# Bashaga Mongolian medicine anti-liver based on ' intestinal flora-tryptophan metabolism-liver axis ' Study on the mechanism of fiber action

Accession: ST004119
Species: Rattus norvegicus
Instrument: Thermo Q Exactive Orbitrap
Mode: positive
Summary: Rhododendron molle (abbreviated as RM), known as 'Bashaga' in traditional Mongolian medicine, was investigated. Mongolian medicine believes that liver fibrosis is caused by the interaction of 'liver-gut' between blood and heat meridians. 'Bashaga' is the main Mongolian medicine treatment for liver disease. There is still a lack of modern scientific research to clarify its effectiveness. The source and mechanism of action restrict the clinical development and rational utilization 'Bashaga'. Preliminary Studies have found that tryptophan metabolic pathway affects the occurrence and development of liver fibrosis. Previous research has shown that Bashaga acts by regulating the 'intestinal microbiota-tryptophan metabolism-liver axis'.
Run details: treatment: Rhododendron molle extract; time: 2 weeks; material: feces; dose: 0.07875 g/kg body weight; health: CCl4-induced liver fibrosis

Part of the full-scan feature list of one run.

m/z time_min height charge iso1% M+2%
265.155 3.04 1.1e6 - - -
148.112 3.04 8.5e5 - - -
184.097 3.04 7.9e5 - - -
116.071 3.04 7.5e5 - - -
125.964 3.04 7.4e5 - - -
311.160 3.04 7.1e5 - - -
218.093 3.04 6.2e5 - - -
314.207 3.04 5.7e5 - - -
242.150 3.04 5.6e5 - - -
244.118 3.04 5.4e5 - - -
236.128 3.04 5.2e5 - - -
348.156 3.04 4.8e5 - - -
100.511 3.04 4.4e5 - - -
233.129 3.04 3.7e5 - - -
366.166 3.04 3.6e5 - - -
293.150 3.04 3.6e5 - - -
291.134 3.04 3.3e5 - - -
158.118 3.04 3.0e5 - - -
274.201 3.04 3.0e5 - - -
113.968 3.04 2.5e5 - - -
362.171 3.04 2.5e5 - - -
255.170 3.04 2.3e5 - - -
337.176 3.04 1.9e5 - - -
114.961 3.04 1.9e5 - - -
138.980 3.04 1.7e5 - - -
322.176 3.04 1.7e5 - - -
237.160 3.07 1.8e6 1 12 -
541.339 3.07 5.6e5 - - -
140.071 3.07 5.6e5 - - -
250.201 3.07 5.5e5 - - -
216.123 3.07 4.6e5 - - -
295.202 3.07 4.5e5 - - -
235.144 3.07 4.0e5 - - -
183.077 3.07 3.6e5 - - -
198.113 3.07 3.6e5 - - -
286.176 3.07 3.4e5 - - -
284.149 3.07 2.9e5 - - -
339.155 3.07 2.9e5 - - -
256.137 3.07 2.9e5 - - -
155.070 3.07 2.7e5 - - -
292.129 3.07 2.7e5 - - -
296.197 3.07 2.3e5 - - -
320.161 3.07 2.2e5 - - -
352.187 3.07 2.2e5 - - -
264.159 3.07 2.0e5 - - -
240.123 3.11 1.6e6 - - -
172.520 3.11 1.5e6 - - -
206.045 3.11 1.2e6 - - -
303.006 3.11 1.1e6 - - -
199.976 3.11 8.7e5 - - -
304.187 3.11 6.1e5 - - -
281.186 3.11 5.2e5 - - -
187.144 3.11 4.9e5 - - -
183.102 3.11 4.6e5 - - -
381.228 3.11 4.1e5 - - -
130.065 3.11 4.0e5 - - -
274.176 3.11 3.7e5 - - -
156.102 3.11 2.4e5 - - -
252.160 3.11 1.9e5 - - -
305.171 3.15 1.7e6 - - -
180.990 3.15 6.6e5 - - -
195.994 3.15 5.8e5 - - -
201.976 3.15 1.8e5 - - -
319.165 3.18 7.5e5 - - -
230.048 3.18 6.8e5 - - -
297.181 3.18 6.7e5 - - -
345.181 3.18 5.2e5 - - -
383.182 3.18 5.0e5 - - -
328.223 3.18 3.7e5 - - -
241.105 3.18 3.5e5 - - -
262.165 3.18 1.7e5 - - -
197.129 3.22 2.4e6 - - -
220.155 3.22 2.0e6 - - -
143.040 3.22 2.0e6 - - -
393.152 3.22 1.7e6 - - -
234.124 3.22 1.4e6 - - -
309.181 3.22 1.3e6 - - -
172.957 3.22 1.2e6 - - -
385.176 3.22 9.3e5 - - -
260.103 3.22 9.2e5 - - -
248.149 3.22 8.9e5 - - -
266.175 3.22 7.5e5 - - -
457.197 3.22 6.2e5 - - -
134.097 3.22 5.8e5 - - -
273.181 3.22 5.7e5 - - -
249.160 3.22 5.4e5 - - -
263.139 3.22 4.5e5 - - -
288.192 3.22 4.5e5 - - -
302.208 3.22 4.2e5 - - -
335.161 3.22 4.2e5 - - -
332.218 3.22 4.1e5 - - -
278.114 3.22 4.0e5 - - -
307.166 3.22 3.5e5 - - -
234.133 3.22 2.9e5 - - -
337.140 3.22 2.8e5 - - -
338.207 3.22 2.7e5 - - -
115.076 3.22 2.7e5 - - -
311.197 3.22 2.5e5 - - -
277.119 3.22 2.4e5 - - -
277.155 3.22 2.2e5 - - -
